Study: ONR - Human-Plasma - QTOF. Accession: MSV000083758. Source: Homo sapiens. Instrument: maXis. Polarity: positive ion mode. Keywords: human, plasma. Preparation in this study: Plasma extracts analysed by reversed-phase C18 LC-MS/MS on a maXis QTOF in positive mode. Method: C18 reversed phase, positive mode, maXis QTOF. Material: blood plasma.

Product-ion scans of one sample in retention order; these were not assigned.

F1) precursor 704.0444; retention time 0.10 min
```
(602.0241, 17%)
(644.0089, 100%)
(645.0153, 14%)
(685.9793, 5%)
```

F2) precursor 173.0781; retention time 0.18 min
```
(80.9924, 11%)
(84.9598, 100%)
(88.9523, 12%)
(90.9048, 7%)
(102.9708, 6%)
(104.0082, 12%)
(116.9291, 5%)
(134.9436, 5%)
```

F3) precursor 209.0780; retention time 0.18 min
```
(84.9594, 100%)
(88.9508, 8%)
(96.9261, 4%)
(102.9703, 7%)
(114.9169, 13%)
(132.9299, 12%)
(140.9174, 12%)
(144.9305, 4%)
(158.9271, 22%)
(176.9381, 5%)
```

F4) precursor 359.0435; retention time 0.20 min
```
(96.9216, 9%)
(126.9742, 11%)
(132.0030, 23%)
(146.0191, 13%)
(199.9906, 38%)
(204.0250, 25%)
(226.0065, 11%)
(255.0335, 21%)
(257.0475, 17%)
(269.0483, 100%)
(270.0521, 8%)
(301.0382, 37%)
(315.0541, 13%)
(359.0434, 58%)
```

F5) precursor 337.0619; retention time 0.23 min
```
(132.0028, 42%)
(138.0520, 10%)
(146.0186, 32%)
(160.0349, 9%)
(175.0451, 18%)
(178.0080, 21%)
(203.0768, 28%)
(204.0242, 66%)
(217.0561, 8%)
(221.0510, 8%)
(233.0509, 19%)
(261.0455, 13%)
(279.0563, 60%)
(337.0616, 100%)
```

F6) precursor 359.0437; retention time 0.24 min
```
(126.9744, 8%)
(132.0027, 23%)
(134.0185, 7%)
(146.0187, 13%)
(199.9905, 37%)
(204.0241, 26%)
(226.0062, 11%)
(243.0318, 8%)
(255.0329, 22%)
(257.0477, 16%)
(269.0486, 100%)
(270.0526, 8%)
(301.0385, 36%)
(359.0435, 57%)
```

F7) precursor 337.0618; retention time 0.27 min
```
(132.0031, 52%)
(138.0521, 15%)
(146.0187, 37%)
(160.0349, 12%)
(175.0460, 21%)
(178.0086, 30%)
(203.0765, 37%)
(204.0241, 72%)
(217.0562, 10%)
(221.0495, 17%)
(233.0510, 18%)
(261.0453, 14%)
(279.0564, 77%)
(337.0615, 100%)
```

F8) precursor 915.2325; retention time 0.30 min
```
(287.0536, 2%)
(293.0972, 4%)
(315.0795, 6%)
(331.0515, 100%)
(332.0546, 12%)
(333.0517, 7%)
(337.0626, 9%)
(349.0543, 6%)
(623.1350, 26%)
(624.1384, 7%)
```

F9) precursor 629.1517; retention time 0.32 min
```
(160.0599, 5%)
(204.0248, 3%)
(279.0544, 3%)
(293.0963, 2%)
(315.0777, 16%)
(316.0836, 2%)
(337.0620, 100%)
(338.0652, 15%)
```

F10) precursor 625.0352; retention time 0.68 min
```
(393.9698, 2%)
(475.9939, 2%)
(477.9893, 4%)
(540.0056, 11%)
(558.0160, 3%)
(622.0286, 100%)
(623.0320, 18%)
```

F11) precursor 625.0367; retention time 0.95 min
```
(393.9721, 3%)
(455.9877, 2%)
(475.9926, 2%)
(477.9890, 5%)
(540.0062, 12%)
(558.0173, 3%)
(622.0290, 100%)
(623.0321, 18%)
```

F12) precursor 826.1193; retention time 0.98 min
```
(146.0620, 4%)
(188.0695, 19%)
(189.0734, 6%)
(205.0970, 21%)
(622.0290, 100%)
(623.0278, 12%)
(624.0342, 4%)
(644.0171, 3%)
```

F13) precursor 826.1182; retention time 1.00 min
```
(146.0580, 3%)
(188.0708, 28%)
(189.0688, 2%)
(205.0961, 9%)
(206.0985, 2%)
(558.0197, 2%)
(622.0323, 100%)
(623.0294, 10%)
(624.0482, 2%)
(644.0058, 4%)
```

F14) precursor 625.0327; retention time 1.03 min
```
(393.9711, 2%)
(455.9884, 2%)
(475.9950, 2%)
(477.9900, 5%)
(540.0059, 12%)
(558.0175, 4%)
(622.0285, 100%)
(623.0316, 17%)
```

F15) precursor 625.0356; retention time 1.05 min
```
(393.9709, 2%)
(455.9875, 2%)
(475.9934, 2%)
(477.9897, 4%)
(540.0062, 12%)
(558.0173, 4%)
(622.0289, 100%)
(623.0317, 17%)
```

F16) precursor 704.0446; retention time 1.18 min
```
(582.0125, 6%)
(602.0242, 23%)
(644.0079, 100%)
(645.0173, 14%)
```

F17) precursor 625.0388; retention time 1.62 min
```
(393.9713, 2%)
(455.9874, 2%)
(475.9935, 2%)
(477.9897, 4%)
(540.0061, 11%)
(558.0164, 4%)
(622.0287, 100%)
(623.0315, 18%)
```

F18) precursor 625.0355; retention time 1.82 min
```
(393.9709, 2%)
(455.9872, 2%)
(475.9941, 2%)
(477.9890, 4%)
(540.0057, 11%)
(558.0161, 4%)
(622.0284, 100%)
(623.0319, 18%)
```

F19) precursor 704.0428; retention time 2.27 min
```
(84.9601, 5%)
(602.0223, 10%)
(622.0284, 5%)
(644.0099, 100%)
(645.0126, 11%)
(685.9926, 6%)
```

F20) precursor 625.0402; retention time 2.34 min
```
(393.9704, 2%)
(475.9934, 2%)
(477.9891, 4%)
(540.0062, 10%)
(558.0179, 3%)
(622.0286, 100%)
(623.0317, 18%)
```

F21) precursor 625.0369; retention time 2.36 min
```
(393.9694, 2%)
(455.9881, 2%)
(475.9939, 2%)
(477.9897, 4%)
(540.0059, 11%)
(558.0149, 3%)
(622.0284, 100%)
(623.0317, 17%)
```

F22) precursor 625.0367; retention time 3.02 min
```
(393.9713, 2%)
(455.9879, 2%)
(475.9930, 2%)
(477.9896, 4%)
(540.0059, 11%)
(558.0175, 4%)
(622.0287, 100%)
(623.0315, 18%)
```

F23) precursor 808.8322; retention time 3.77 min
```
(256.0921, 42%)
(313.1124, 19%)
(428.1498, 18%)
(442.1558, 35%)
(445.2503, 62%)
(540.1334, 17%)
(574.2939, 57%)
(645.3323, 100%)
(646.3326, 25%)
(666.8116, 15%)
(758.4180, 54%)
(759.8486, 27%)
(760.3466, 41%)
(808.8359, 56%)
```

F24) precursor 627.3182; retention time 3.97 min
```
(394.9722, 4%)
(480.9996, 3%)
(542.0063, 6%)
(560.0222, 5%)
(623.0263, 4%)
(623.9305, 4%)
(624.0324, 100%)
(625.0319, 23%)
(625.3235, 3%)
(627.3251, 12%)
```

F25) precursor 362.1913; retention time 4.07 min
```
(149.0240, 50%)
(231.0562, 32%)
(359.2455, 38%)
(362.1920, 100%)
```

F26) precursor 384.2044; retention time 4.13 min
```
(84.9593, 8%)
(153.0526, 15%)
(295.1934, 10%)
(331.2186, 11%)
(381.7000, 10%)
(384.2043, 100%)
```

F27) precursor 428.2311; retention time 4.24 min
```
(80.9487, 4%)
(177.1137, 8%)
(205.0889, 4%)
(393.1443, 4%)
(425.2280, 4%)
(425.7213, 12%)
(428.2314, 100%)
```

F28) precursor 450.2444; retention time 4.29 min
```
(89.0614, 3%)
(233.0661, 2%)
(262.1210, 2%)
(303.1089, 2%)
(321.1195, 2%)
(447.2380, 7%)
(447.7346, 5%)
(448.2358, 5%)
(448.7159, 2%)
(450.2445, 100%)
```

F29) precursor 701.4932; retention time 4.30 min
```
(644.0115, 20%)
(701.4962, 100%)
```

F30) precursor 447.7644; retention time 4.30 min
```
(89.0583, 100%)
(133.0855, 81%)
(177.1124, 86%)
```

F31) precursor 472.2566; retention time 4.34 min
```
(89.0609, 3%)
(133.0856, 6%)
(177.1103, 2%)
(290.2131, 3%)
(350.9333, 2%)
(413.0590, 2%)
(469.2485, 10%)
(469.7526, 5%)
(472.2554, 100%)
```

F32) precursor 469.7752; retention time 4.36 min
```
(133.0855, 93%)
(452.2697, 96%)
(467.2643, 100%)
```

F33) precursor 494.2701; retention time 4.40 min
```
(129.0524, 4%)
(133.0881, 6%)
(177.1121, 6%)
(332.2231, 11%)
(350.2391, 6%)
(385.0483, 7%)
(491.2610, 9%)
(492.2877, 12%)
(494.2697, 100%)
```

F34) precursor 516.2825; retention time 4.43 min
```
(133.0867, 3%)
(166.0889, 2%)
(233.0703, 2%)
(333.0599, 3%)
(513.2670, 2%)
(514.2781, 3%)
(516.2819, 100%)
```

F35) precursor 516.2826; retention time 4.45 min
```
(89.0604, 5%)
(133.0853, 8%)
(513.2711, 5%)
(516.2808, 100%)
```

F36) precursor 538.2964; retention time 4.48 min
```
(133.0871, 2%)
(177.1116, 1%)
(221.1380, 2%)
(535.2833, 3%)
(535.7932, 2%)
(536.3020, 3%)
(538.2961, 100%)
```

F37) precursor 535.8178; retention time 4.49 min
```
(331.1664, 100%)
```

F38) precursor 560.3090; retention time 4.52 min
```
(89.0588, 2%)
(133.0851, 2%)
(177.1104, 2%)
(327.0815, 2%)
(557.3026, 3%)
(557.8029, 2%)
(558.3056, 2%)
(560.3091, 100%)
```

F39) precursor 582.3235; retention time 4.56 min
```
(133.0870, 3%)
(558.0274, 3%)
(582.3218, 100%)
```

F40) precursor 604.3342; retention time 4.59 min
```
(133.0852, 3%)
(166.0892, 2%)
(601.8241, 4%)
(602.1294, 2%)
(602.3398, 2%)
(604.3367, 100%)
```

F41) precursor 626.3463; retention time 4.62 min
```
(456.9886, 2%)
(476.9979, 2%)
(478.9929, 4%)
(539.9996, 2%)
(541.0071, 9%)
(559.0151, 3%)
(622.0280, 4%)
(623.0321, 100%)
(624.0330, 26%)
(626.3478, 12%)
```

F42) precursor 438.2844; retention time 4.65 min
```
(246.2224, 6%)
(247.1260, 7%)
(274.1358, 4%)
(274.2161, 87%)
(275.2174, 17%)
(292.2291, 13%)
(418.2657, 7%)
(420.2764, 4%)
(438.2847, 100%)
```

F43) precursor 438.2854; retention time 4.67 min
```
(149.1207, 4%)
(246.2174, 7%)
(247.1377, 6%)
(274.1830, 6%)
(274.2170, 97%)
(275.2165, 15%)
(276.2275, 5%)
(292.2263, 14%)
(349.2052, 4%)
(418.2603, 9%)
(436.2711, 10%)
(438.2862, 100%)
```

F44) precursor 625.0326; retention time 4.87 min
```
(393.9703, 3%)
(475.9946, 3%)
(477.9906, 4%)
(540.0062, 12%)
(558.0183, 4%)
(622.0292, 100%)
(623.0317, 18%)
```

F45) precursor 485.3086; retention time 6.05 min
```
(137.0962, 6%)
(274.2494, 5%)
(483.2859, 12%)
(485.3090, 100%)
```

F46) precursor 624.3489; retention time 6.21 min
```
(255.2102, 3%)
(393.9715, 2%)
(455.9883, 2%)
(475.9942, 3%)
(477.9898, 5%)
(540.0064, 11%)
(558.0187, 3%)
(622.0293, 100%)
```

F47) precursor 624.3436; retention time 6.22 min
```
(255.2110, 2%)
(393.9722, 3%)
(455.9872, 2%)
(475.9936, 2%)
(477.9898, 4%)
(540.0061, 12%)
(558.0166, 4%)
(622.0289, 100%)
```

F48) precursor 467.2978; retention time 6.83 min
```
(119.0853, 5%)
(243.1368, 10%)
(465.2827, 27%)
(467.2981, 100%)
```

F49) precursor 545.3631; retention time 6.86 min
```
(80.9477, 5%)
(371.1624, 5%)
(494.0062, 4%)
(503.3175, 7%)
(545.3671, 100%)
```

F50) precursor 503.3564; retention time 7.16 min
```
(80.9473, 2%)
(467.2959, 20%)
(468.3006, 6%)
(469.2975, 2%)
(503.3547, 100%)
```

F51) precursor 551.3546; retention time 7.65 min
```
(182.0818, 4%)
(551.3539, 100%)
```

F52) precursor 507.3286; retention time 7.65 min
```
(505.3184, 4%)
(507.3290, 100%)
```

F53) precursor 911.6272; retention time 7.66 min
```
(135.0044, 5%)
(911.6262, 100%)
```

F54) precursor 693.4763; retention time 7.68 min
```
(691.4392, 4%)
(693.4783, 100%)
```

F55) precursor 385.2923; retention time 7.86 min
```
(297.2786, 18%)
(298.2819, 3%)
(324.3222, 7%)
(385.2916, 100%)
```

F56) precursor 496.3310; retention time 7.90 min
```
(164.9265, 5%)
(496.3302, 100%)
```

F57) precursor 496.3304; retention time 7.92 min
```
(496.3293, 100%)
```

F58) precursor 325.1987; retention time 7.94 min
```
(186.2220, 100%)
(187.2243, 22%)
(325.1988, 88%)
```

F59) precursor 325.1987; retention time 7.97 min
```
(186.2213, 100%)
(187.2260, 9%)
(325.1993, 45%)
```

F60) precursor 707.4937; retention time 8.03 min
```
(417.2584, 2%)
(644.0135, 2%)
(705.4877, 2%)
(707.4908, 100%)
```

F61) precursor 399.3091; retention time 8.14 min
```
(81.0701, 3%)
(311.2937, 21%)
(312.2938, 5%)
(379.3111, 4%)
(399.3084, 100%)
```

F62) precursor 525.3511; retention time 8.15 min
```
(209.0798, 6%)
(450.2859, 5%)
(522.5970, 11%)
(523.6021, 9%)
(525.3490, 100%)
```

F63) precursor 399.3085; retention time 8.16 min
```
(283.2645, 4%)
(311.2931, 17%)
(343.2216, 8%)
(399.3066, 100%)
```

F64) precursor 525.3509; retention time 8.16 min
```
(283.2697, 2%)
(343.2216, 2%)
(375.1758, 3%)
(522.5984, 9%)
(523.5992, 4%)
(525.3488, 100%)
```

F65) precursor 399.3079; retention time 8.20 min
```
(311.2945, 100%)
(312.2975, 21%)
(313.3035, 3%)
(399.3078, 12%)
```

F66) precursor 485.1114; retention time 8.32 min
```
(123.0803, 7%)
(135.1201, 5%)
(263.0468, 28%)
(319.1105, 54%)
(320.1131, 8%)
(375.1711, 100%)
(376.1741, 12%)
(431.2368, 12%)
(485.1118, 42%)
```

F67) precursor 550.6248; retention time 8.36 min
```
(80.9426, 5%)
(82.9437, 7%)
(123.0417, 7%)
(256.8185, 4%)
(298.3451, 5%)
(550.6283, 100%)
```

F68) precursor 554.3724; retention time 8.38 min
```
(237.1062, 4%)
(551.6318, 25%)
(552.6375, 10%)
(554.3718, 100%)
```

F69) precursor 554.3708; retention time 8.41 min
```
(80.9461, 2%)
(164.9208, 3%)
(311.2911, 2%)
(551.3453, 2%)
(551.6330, 19%)
(552.6315, 7%)
(554.3716, 100%)
```

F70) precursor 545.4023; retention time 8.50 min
```
(117.0886, 4%)
(313.1957, 4%)
(375.1704, 3%)
(389.2642, 3%)
(447.2959, 4%)
(545.4047, 100%)
```

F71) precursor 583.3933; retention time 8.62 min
```
(117.0886, 3%)
(139.0768, 2%)
(558.0240, 2%)
(583.3932, 100%)
```

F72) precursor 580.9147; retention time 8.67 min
```
(209.0774, 62%)
(389.2527, 81%)
(447.2907, 100%)
(578.6545, 68%)
(579.3506, 52%)
```

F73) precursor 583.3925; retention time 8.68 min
```
(111.0811, 1%)
(117.0915, 1%)
(447.2989, 1%)
(558.0150, 1%)
(583.3907, 100%)
```

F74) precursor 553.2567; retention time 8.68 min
```
(123.0426, 3%)
(198.8615, 3%)
(298.3441, 4%)
(419.1796, 5%)
(471.3664, 2%)
(550.6301, 100%)
(551.6323, 42%)
(553.2572, 76%)
```

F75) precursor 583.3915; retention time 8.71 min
```
(255.2318, 2%)
(447.2949, 2%)
(558.0190, 3%)
(580.6092, 2%)
(583.3923, 100%)
```

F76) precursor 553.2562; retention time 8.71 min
```
(267.1221, 3%)
(298.3468, 3%)
(419.1873, 5%)
(550.6282, 100%)
(551.6317, 46%)
(553.2563, 40%)
```

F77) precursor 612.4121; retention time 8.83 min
```
(109.0993, 3%)
(255.2325, 4%)
(283.2644, 10%)
(311.2956, 5%)
(389.2467, 4%)
(609.3448, 12%)
(609.4313, 3%)
(610.3474, 8%)
(612.4146, 100%)
```

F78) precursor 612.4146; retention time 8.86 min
```
(195.0998, 2%)
(237.1069, 2%)
(283.2635, 5%)
(609.3442, 3%)
(610.3363, 3%)
(610.5793, 2%)
(612.4120, 100%)
```

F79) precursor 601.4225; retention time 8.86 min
```
(99.0785, 29%)
(117.0905, 72%)
(164.9262, 23%)
(175.1318, 40%)
(176.1392, 22%)
(331.2094, 36%)
(389.2491, 100%)
(447.2921, 57%)
(448.2954, 33%)
(505.3343, 65%)
(561.3605, 26%)
(563.3755, 33%)
(564.3932, 29%)
```

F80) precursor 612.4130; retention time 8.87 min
```
(123.0444, 1%)
(157.1040, 1%)
(283.2624, 3%)
(389.2509, 1%)
(505.3321, 1%)
(604.5714, 1%)
(609.3426, 3%)
(610.3529, 2%)
(610.6036, 1%)
(612.4147, 100%)
```

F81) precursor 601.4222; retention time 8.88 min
```
(117.0909, 43%)
(157.1197, 17%)
(175.1341, 18%)
(233.1738, 17%)
(279.1172, 17%)
(313.2026, 31%)
(331.2070, 20%)
(371.2432, 18%)
(389.2532, 100%)
(447.2933, 87%)
(448.3007, 20%)
(505.3350, 50%)
(506.3392, 20%)
(563.3740, 38%)
```

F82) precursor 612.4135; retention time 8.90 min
```
(99.0428, 1%)
(181.0844, 1%)
(197.0761, 1%)
(223.0976, 1%)
(251.0894, 1%)
(283.2576, 1%)
(389.2577, 1%)
(609.3396, 3%)
(610.3549, 1%)
(612.4142, 100%)
```

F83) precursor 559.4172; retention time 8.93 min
```
(137.0582, 4%)
(196.8637, 4%)
(301.2059, 4%)
(559.4193, 100%)
```

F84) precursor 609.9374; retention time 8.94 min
```
(123.0419, 40%)
(140.9058, 27%)
(198.8614, 27%)
(254.8224, 28%)
(255.2337, 31%)
(283.2628, 100%)
(390.2547, 27%)
```

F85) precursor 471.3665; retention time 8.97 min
```
(80.9460, 4%)
(339.1533, 4%)
(471.3680, 100%)
```

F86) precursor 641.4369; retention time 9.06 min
```
(111.0804, 3%)
(196.8656, 2%)
(283.2649, 18%)
(284.2668, 3%)
(311.2954, 13%)
(312.2979, 8%)
(638.6125, 5%)
(639.3444, 2%)
(639.6163, 3%)
(641.4366, 100%)
```

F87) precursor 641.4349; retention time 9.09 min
```
(181.0831, 1%)
(283.2624, 5%)
(311.2953, 4%)
(312.2986, 1%)
(505.3396, 1%)
(638.5980, 1%)
(641.4348, 100%)
```

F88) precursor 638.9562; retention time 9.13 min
```
(107.0854, 19%)
(242.8453, 27%)
(283.2627, 100%)
(311.2974, 70%)
(389.2524, 21%)
(425.2094, 20%)
(447.2867, 28%)
(505.3379, 22%)
```

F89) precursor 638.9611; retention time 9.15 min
```
(123.1159, 19%)
(197.0785, 18%)
(242.8457, 28%)
(283.2641, 100%)
(284.2667, 30%)
(311.2959, 67%)
(312.2968, 39%)
```

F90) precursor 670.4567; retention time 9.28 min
```
(283.2631, 6%)
(311.2946, 13%)
(312.2999, 2%)
(447.2950, 2%)
(670.4564, 100%)
```

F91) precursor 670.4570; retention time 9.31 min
```
(237.1150, 1%)
(283.2595, 1%)
(311.2943, 3%)
(312.3019, 2%)
(335.1787, 1%)
(389.2524, 2%)
(667.6437, 1%)
(670.4581, 100%)
```
